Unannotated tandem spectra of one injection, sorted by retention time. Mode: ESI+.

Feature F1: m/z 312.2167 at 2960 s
# vs (>50%)
249.203 240.053 239.100 222.177 56.982
# s (15-50%)
277.106 267.191 231.207 226.012 224.993 221.161 165.079 152.962 151.155 149.029 147.050 91.044 72.982
# m (4-15%)
193.081 123.062 109.046 96.986

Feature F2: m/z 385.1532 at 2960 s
# vs (>50%)
227.051 225.014
# s (15-50%)
359.099 358.673 300.934 299.180 297.058 241.082 239.046 228.978 225.942 223.043 221.134 150.990 91.041 73.108
# m (4-15%)
298.012 228.099 222.110 166.843 149.993 149.051

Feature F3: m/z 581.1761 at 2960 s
# vs (>50%)
423.800 412.146 382.038 353.832
# s (15-50%)
549.834 539.937 525.922 507.861 465.843 411.189 396.703 197.991 197.049
# m (4-15%)
573.293 529.974 522.458 498.045 493.762 481.570 471.930 146.915 86.089

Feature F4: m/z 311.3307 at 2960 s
# vs (>50%)
239.058 221.064
# s (15-50%)
225.018
# m (4-15%)
227.040 97.102 91.089 83.036 72.952 70.952 69.008 56.963
# w (<4%)
293.000 241.017 228.933 201.123 149.058 110.978 100.929 95.041 84.995 81.084 59.007

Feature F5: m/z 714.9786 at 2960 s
# vs (>50%)
577.926 509.922 467.793 425.720 383.753
# s (15-50%)
697.219 604.980 563.803 562.837 541.841 535.840 520.803 513.790 482.731 466.912 440.865 399.890 398.761 355.753 120.950
# m (4-15%)
440.414 355.429

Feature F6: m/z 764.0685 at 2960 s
# vs (>50%)
747.320 737.079 553.157 527.228 525.936 398.688 371.021 368.456
# s (15-50%)
746.652 660.244 561.681 543.837 534.816 512.749 500.861 500.059 497.143 482.676 470.557 432.158 356.889 284.082

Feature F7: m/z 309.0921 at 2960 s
# vs (>50%)
58.971
# s (15-50%)
123.018
# m (4-15%)
117.060 56.957
# w (<4%)
281.082 266.951 250.986 249.158 233.135 231.145 217.056 213.029 211.246 203.092 153.174 144.981 127.144 121.115 101.035 85.091 71.029 68.924

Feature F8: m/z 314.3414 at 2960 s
# vs (>50%)
225.120 92.108 90.981 54.933
# s (15-50%)
150.009 148.974 81.093
# m (4-15%)
226.142 224.765 98.999 57.014
# w (<4%)
242.156 152.982 111.103 109.065 107.124 100.047 97.032 88.098 83.033 79.112 71.030

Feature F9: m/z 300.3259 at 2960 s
# vs (>50%)
282.302 89.028 73.989 56.991
# s (15-50%)
284.071 283.041 265.329 255.017 240.226 239.919 143.046 133.137 129.003 106.895 97.982 97.090 96.022 95.071 85.004 71.053 69.989 69.053

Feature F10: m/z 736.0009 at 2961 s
# vs (>50%)
551.997 524.813 88.115 73.997
# s (15-50%)
657.916 657.583 620.867 618.823 584.198 559.580 539.155 523.959 512.873 509.813 483.797 471.940 470.905 426.947 425.755 399.206 398.651 355.888

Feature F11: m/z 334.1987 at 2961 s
# vs (>50%)
148.988 120.974 88.102
# s (15-50%)
317.118 275.166 241.225 84.937 71.083
# m (4-15%)
307.345 258.101 240.856 177.228 174.980 166.947 164.951 142.001 135.004 123.160 109.091 95.101 56.983 55.032

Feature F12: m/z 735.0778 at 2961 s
# vs (>50%)
657.050 583.035 550.870 511.705 509.024 508.600 466.787 73.985
# s (15-50%)
575.960 552.028 551.259 543.995 538.170 496.011 482.910 441.754 439.712 413.214 385.929 359.388 254.857 102.888

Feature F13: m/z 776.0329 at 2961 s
# vs (>50%)
716.004 542.939 514.813 510.864 468.861 426.839 384.792
# s (15-50%)
606.011 592.065 578.925 483.861 441.910 356.794
# m (4-15%)
564.775 553.139 537.747 536.724 527.028 511.291 467.796 425.781 400.665

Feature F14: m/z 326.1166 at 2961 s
# vs (>50%)
241.940
# s (15-50%)
59.005
# m (4-15%)
284.080 120.990 71.036
# w (<4%)
298.131 281.058 266.131 253.235 243.929 223.908 215.224 184.976 183.233 182.905 175.888 165.165 142.118 133.018 102.142 95.133 84.909

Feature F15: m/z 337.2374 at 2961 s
# vs (>50%)
277.116 249.038 221.133 175.119 95.115 87.043 58.909 56.923
# s (15-50%)
319.234 300.880 295.211 223.060 220.760 179.035 142.013 135.033 132.967 125.006 121.080 114.122 83.955 66.926

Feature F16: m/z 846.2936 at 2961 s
# vs (>50%)
299.034 239.105 225.044 220.978
# s (15-50%)
684.219 573.354 549.937 548.416 471.985 369.073 354.855 295.064 149.073
# m (4-15%)
647.032 585.861 555.681 549.541 530.367 293.168 292.101 209.023 164.918

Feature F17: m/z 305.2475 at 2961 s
# vs (>50%)
113.058 99.025 69.019
# s (15-50%)
226.998 215.117 198.928 160.200 143.027 142.038 116.989 110.841 100.988 88.044 83.073 72.968
# m (4-15%)
262.133 257.864 233.957 214.757 212.187 121.989 109.079

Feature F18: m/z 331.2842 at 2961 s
# vs (>50%)
98.965
# m (4-15%)
313.212 270.987 219.266 176.982 161.151 149.132 117.026 97.035 91.068 87.078 85.071 83.069 81.036 72.882 71.081 68.920 56.950 54.937
# w (<4%)
228.802 162.935 95.089

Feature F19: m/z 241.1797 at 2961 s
# vs (>50%)
223.124 157.074 109.099 104.987 94.979 83.032 69.027 54.894
# s (15-50%)
226.268 205.118 195.192 184.944 180.996 167.039 153.938 138.995 121.051 114.009 99.997 97.068 81.007 71.083

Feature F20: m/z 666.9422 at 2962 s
# vs (>50%)
369.411
# m (4-15%)
624.916 542.951 515.946 515.600 500.777 498.900 473.889 431.761 369.033 257.161 217.122 203.111 161.035 149.007 147.121 95.032 83.085
# w (<4%)
193.146 175.163 121.077 111.121

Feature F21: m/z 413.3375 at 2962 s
# vs (>50%)
102.122
# s (15-50%)
395.243 189.017 147.085 125.164 111.028 101.091 56.992
# m (4-15%)
385.864 357.926 355.903 301.134 286.330 255.195 203.146 201.971 171.220 128.983 97.017 88.083 70.989 58.901

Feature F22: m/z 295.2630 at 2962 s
# vs (>50%)
225.031
# s (15-50%)
91.055 73.050
# m (4-15%)
227.014 57.034
# w (<4%)
267.174 229.067 225.761 222.091 221.131 175.096 123.058 74.912

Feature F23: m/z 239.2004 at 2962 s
# vs (>50%)
221.062 102.084 90.988
# s (15-50%)
105.078 95.048 89.048 72.979 56.948
# m (4-15%)
203.074 193.106 164.946 154.957 149.081 124.949 123.053 122.061 120.980 109.068 97.027 69.042 60.003 58.947

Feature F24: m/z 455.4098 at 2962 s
# vs (>50%)
231.183 101.971
# s (15-50%)
437.114 399.669 385.741 371.721 357.920 354.776 284.706 149.125 70.946 57.014
# m (4-15%)
413.126 385.255 359.848 355.794 355.151 343.076 211.023 165.114 121.132 88.108

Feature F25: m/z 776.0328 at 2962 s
# vs (>50%)
717.129 606.991 579.969 543.867 515.814 511.930 469.871
# s (15-50%)
592.890 553.957 542.876 527.962 526.925 514.798 511.549 510.921 485.006 468.849 427.719 426.779 385.687 384.652 357.915

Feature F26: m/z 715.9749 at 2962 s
# vs (>50%)
579.004 510.944 468.931 426.759 384.748
# s (15-50%)
715.979 605.964 591.960 564.946 542.853 521.820 514.839 483.886 441.713 400.773 399.764 398.854 356.754
# m (4-15%)
564.039 536.792 472.728 382.746

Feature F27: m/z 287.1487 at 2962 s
# vs (>50%)
98.962
# s (15-50%)
111.079 97.108 81.043 68.907 56.929 54.979
# m (4-15%)
269.079 228.998 227.046 225.086 213.158 174.953 160.912 149.089 133.176 125.022 123.043 117.039 104.990 95.131 73.014

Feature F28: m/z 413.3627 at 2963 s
# vs (>50%)
102.125
# s (15-50%)
358.138 147.029 128.968 111.009 101.120 70.998 57.017
# m (4-15%)
386.030 369.880 355.919 329.235 311.052 301.135 285.253 267.321 224.871 189.002 147.850 143.068 142.022 97.078

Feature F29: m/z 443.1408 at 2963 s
# vs (>50%)
203.179
# s (15-50%)
185.098
# m (4-15%)
139.107 121.102 71.037 56.977
# w (<4%)
373.843 315.338 300.047 240.007 239.150 222.073 221.119 205.097 167.048 157.046 149.053 102.137

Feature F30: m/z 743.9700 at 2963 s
# vs (>50%)
623.809 514.919 499.817 472.747 184.021
# s (15-50%)
623.066 594.860 580.708 567.772 553.818 541.958 527.860 471.970 457.377 456.782 414.799 402.854 74.034
# m (4-15%)
528.955 499.468 487.317 415.366

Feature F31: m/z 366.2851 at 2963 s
# vs (>50%)
101.044 88.069 56.967
# s (15-50%)
156.889 58.987
# m (4-15%)
349.139 334.275 256.058 252.874 228.938 225.010 215.069 193.083 151.198 149.135 141.897 115.043 111.037 102.009 99.105 95.117 83.011

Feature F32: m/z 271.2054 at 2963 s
# vs (>50%)
142.011 130.064 88.084
# s (15-50%)
229.078 215.187 99.099 81.102 56.986 54.896
# m (4-15%)
253.077 225.073 179.115 169.068 148.991 146.920 123.041 101.106 96.969 95.070 84.960 83.098 71.047

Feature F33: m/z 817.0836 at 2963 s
# vs (>50%)
551.964 184.116
# s (15-50%)
757.097 756.668 755.929 556.075 521.238 510.306 509.878 467.880 425.774 424.681 395.861 384.252 383.764 355.883 184.905
# m (4-15%)
583.900 578.797 508.780 398.911 86.029

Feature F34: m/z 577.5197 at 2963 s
# vs (>50%)
247.228 239.303 149.102 111.083 109.108 102.072 97.062 95.066 83.095 81.112 71.028 69.026
# s (15-50%)
493.811 265.073 165.180 137.053 135.128 123.110 121.109 93.014 85.050 67.007

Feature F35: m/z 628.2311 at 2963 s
# vs (>50%)
355.161 297.096 240.947 227.027 224.940 223.036
# s (15-50%)
396.014 387.009 371.250 368.871 357.070 301.091 299.219 287.334 243.115 242.061 239.152 228.182 226.042 167.833 167.060 102.111

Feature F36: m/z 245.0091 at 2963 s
# vs (>50%)
83.062 54.950
# s (15-50%)
73.038
# m (4-15%)
215.978 159.846
# w (<4%)
226.109 213.867 209.188 202.201 185.880 184.157 163.065 158.162 154.914 144.182 141.001 129.867 127.974 114.036 112.038 84.989 57.982

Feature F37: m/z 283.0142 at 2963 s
# vs (>50%)
142.040
# s (15-50%)
88.078
# m (4-15%)
54.934
# w (<4%)
211.014

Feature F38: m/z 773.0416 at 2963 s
# vs (>50%)
713.009 603.026 550.023 539.784 507.844 465.894 381.680 369.142 240.209 239.121 226.043 225.022 221.089 149.120
# s (15-50%)
755.419 575.997 549.685 511.770 508.206 438.920 423.948 298.849

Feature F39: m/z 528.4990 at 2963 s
# vs (>50%)
102.071
# s (15-50%)
183.999 104.063 103.110
# w (<4%)
511.420 510.974 473.439 445.880 428.259 425.897 403.716 385.372 201.892 123.155 84.974 83.990 60.005

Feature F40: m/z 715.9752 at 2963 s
# vs (>50%)
580.017 543.997 511.969 469.930 427.694
# s (15-50%)
606.899 564.775 515.790 484.906 483.831 468.862 442.777 426.816 401.732 386.020 385.706 385.122 357.856
# m (4-15%)
522.723 442.040 399.826 356.815

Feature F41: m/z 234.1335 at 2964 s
# vs (>50%)
217.041 173.113 155.091 111.021
# s (15-50%)
100.957 44.945
# m (4-15%)
216.200 205.937 198.816 178.001 147.032 131.036 129.014 127.159 122.040 109.065 99.010 83.109 70.979 66.932 54.911
# w (<4%)
199.153

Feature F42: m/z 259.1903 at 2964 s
# vs (>50%)
122.993 111.029 101.062
# s (15-50%)
217.270 200.242 199.111 189.217 175.126 161.033 147.002 135.036 133.055 129.013 121.122 119.052 107.083 95.092 83.103 71.089 69.021 56.969 55.018

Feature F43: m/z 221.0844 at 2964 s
# vs (>50%)
149.034
# s (15-50%)
91.015 73.005
# m (4-15%)
208.866 177.011 121.065 93.072 89.058 74.982
# w (<4%)
205.023 166.975 135.068 124.964 107.123 105.039 97.070 94.992 92.125 73.905 62.898 56.974 54.948

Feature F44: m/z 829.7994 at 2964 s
# vs (>50%)
570.605
# s (15-50%)
523.451 183.987
# w (<4%)
770.387 646.531 587.604 571.160 569.532 524.443 341.272 299.119 272.250 253.973 225.151 123.123 121.043 109.059 102.071 94.987 86.113 83.045 81.104

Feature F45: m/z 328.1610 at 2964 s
# vs (>50%)
239.060 221.041
# s (15-50%)
224.949 98.935
# m (4-15%)
233.961 233.142 226.774 101.992 91.049 73.068 56.963
# w (<4%)
286.190 284.951 227.093 198.882 172.004 170.991 154.037 153.017 149.091 88.106 71.035

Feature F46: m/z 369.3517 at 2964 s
# vs (>50%)
129.051 111.039
# s (15-50%)
357.741 355.091 284.999 147.085 101.068 91.094 72.964 71.090 56.972
# m (4-15%)
301.035 298.790 268.887 167.064 151.057 149.067 83.084 55.002
# w (<4%)
300.109 299.212 169.161

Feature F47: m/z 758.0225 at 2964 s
# vs (>50%)
183.995
# s (15-50%)
359.068 299.028
# m (4-15%)
552.968 429.076 426.794 415.191 414.863 384.811 356.839 355.056 354.655 281.068 225.125 166.908 148.909
# w (<4%)
496.387 467.809 400.332 385.195 384.429 238.977

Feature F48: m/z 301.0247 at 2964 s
# vs (>50%)
283.127 255.148 247.071 210.986 173.204 133.106 69.048 54.951
# s (15-50%)
282.762 257.129 226.985 218.978 203.128 160.967 123.153 121.144 113.132 109.150 102.065 98.983 85.108 56.994

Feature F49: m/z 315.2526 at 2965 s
# vs (>50%)
203.026 139.023 121.079 91.050
# s (15-50%)
226.084 185.065 149.025 111.046 93.027 92.004 81.066 70.967 69.064 57.044 54.896
# m (4-15%)
227.102 166.947 151.000 149.920 95.063 88.099 83.095

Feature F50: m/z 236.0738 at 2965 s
# vs (>50%)
219.037 180.111
# s (15-50%)
179.118 140.989 102.098 95.023 77.086 57.959 56.954
# m (4-15%)
218.195 208.013 194.078 190.177 158.991 157.138 137.889 133.028 123.021 105.041 104.068 70.968 58.950

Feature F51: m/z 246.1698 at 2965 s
# vs (>50%)
115.071 68.968
# s (15-50%)
143.927 97.027 83.054 54.912
# m (4-15%)
229.249 217.882 211.053 162.089 161.145 160.011 157.886 108.962 99.014 95.929 94.962 94.022 83.881 81.087 73.050 67.016

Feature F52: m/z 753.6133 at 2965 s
# vs (>50%)
184.029
# s (15-50%)
186.119 185.020
# m (4-15%)
570.569
# w (<4%)
747.755 696.434 685.614 550.813 530.975 520.917 460.435 356.849 314.265 307.341 189.091 124.919 122.035 102.113 100.890 97.087 94.978 87.911

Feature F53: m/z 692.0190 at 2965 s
# vs (>50%)
550.027
# s (15-50%)
522.900 466.106 465.793 440.093 381.721
# m (4-15%)
656.055 581.912 554.817 550.481 549.698 512.779 511.876 508.037 480.990 471.225 470.739 437.863 424.798 396.428 386.774 102.092

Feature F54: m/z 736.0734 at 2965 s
# vs (>50%)
551.990 550.982 468.075 383.925 74.090
# s (15-50%)
629.877 620.683 617.194 563.946 551.554 540.838 540.191 536.819 524.835 523.635 510.320 509.851 440.674 439.910 425.839 413.934 355.017

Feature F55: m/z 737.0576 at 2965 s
# vs (>50%)
552.922
# s (15-50%)
658.925 620.186 619.620 584.886 525.910 511.129 510.775 426.932 426.047 384.708 103.137
# m (4-15%)
615.842 553.429 512.678 512.006 498.280 484.689 469.090 441.683 88.009 74.059

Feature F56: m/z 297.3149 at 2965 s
# vs (>50%)
227.089
# s (15-50%)
283.017 281.019 225.999 225.032 91.064 81.076 73.045 56.897 54.933
# m (4-15%)
266.932 228.815 135.013 122.995 111.086 107.017 97.056 85.090 83.060 75.015 71.062 68.951

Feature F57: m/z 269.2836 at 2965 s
# vs (>50%)
99.060
# s (15-50%)
54.902
# m (4-15%)
251.186 213.160 97.007 82.981 71.049 68.996 57.012
# w (<4%)
252.141 241.055 209.077 185.132 143.146 141.985 121.120 110.985 109.150 95.092 85.041 81.042 79.037

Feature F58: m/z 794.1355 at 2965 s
# vs (>50%)
672.197 520.219
# s (15-50%)
670.874 670.486 627.864 583.272 577.685 554.798 550.529 550.183 549.766 547.035 514.814 502.965 452.745 424.401 411.173 315.994 218.195 183.998 161.166 103.106

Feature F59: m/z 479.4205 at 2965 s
# vs (>50%)
372.120 241.096 142.082 88.102
# s (15-50%)
371.153 301.986 301.125 299.972 298.208 297.061 241.993 240.208 239.105 227.942 226.947 223.148 221.970 220.992 166.915 150.021 149.106 73.019

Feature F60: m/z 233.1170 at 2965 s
# vs (>50%)
57.025
# s (15-50%)
214.967 191.203 187.162 178.032 176.966 174.984 173.217 163.191 160.898 159.056 149.102 134.986 120.924 109.095 107.075 105.047 100.995 81.051 58.943
# m (4-15%)
204.946 171.085

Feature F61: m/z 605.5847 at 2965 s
# vs (>50%)
570.603 346.312 299.192
# s (15-50%)
265.188 264.092 122.995 109.000 95.108 85.076 83.048 81.092 67.043
# m (4-15%)
499.715 346.744 125.097 121.128 111.137 102.138 96.976 83.892 71.065 69.006

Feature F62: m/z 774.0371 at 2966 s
# vs (>50%)
314.313
# s (15-50%)
713.971 576.994 512.831 508.934 466.859
# m (4-15%)
604.018 590.005 562.897 550.942 540.827 481.841 439.797 424.787 239.163 221.090
# w (<4%)
523.910 493.906 482.735 224.985 184.027 148.982

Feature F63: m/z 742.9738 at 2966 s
# vs (>50%)
619.926 537.929 510.796 411.919
# s (15-50%)
524.755 495.830 469.240 468.755 454.038 453.709 426.922 398.654
# m (4-15%)
701.000 577.823 542.861 525.092 513.789 482.791 468.097 440.742 426.503 425.788

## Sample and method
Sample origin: Homo sapiens
Acquired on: Orbitrap Eclipse
Study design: Lipidomics of NIST SRM 1950 reference plasma was used to test a capillary LC/nanoelectrospray method on an Orbitrap Tribrid instrument. MS/MS acquisition in the Orbitrap analyzer was compared with acquisition in the quadrupole linear ion trap (QLT), each in triplicate.
Run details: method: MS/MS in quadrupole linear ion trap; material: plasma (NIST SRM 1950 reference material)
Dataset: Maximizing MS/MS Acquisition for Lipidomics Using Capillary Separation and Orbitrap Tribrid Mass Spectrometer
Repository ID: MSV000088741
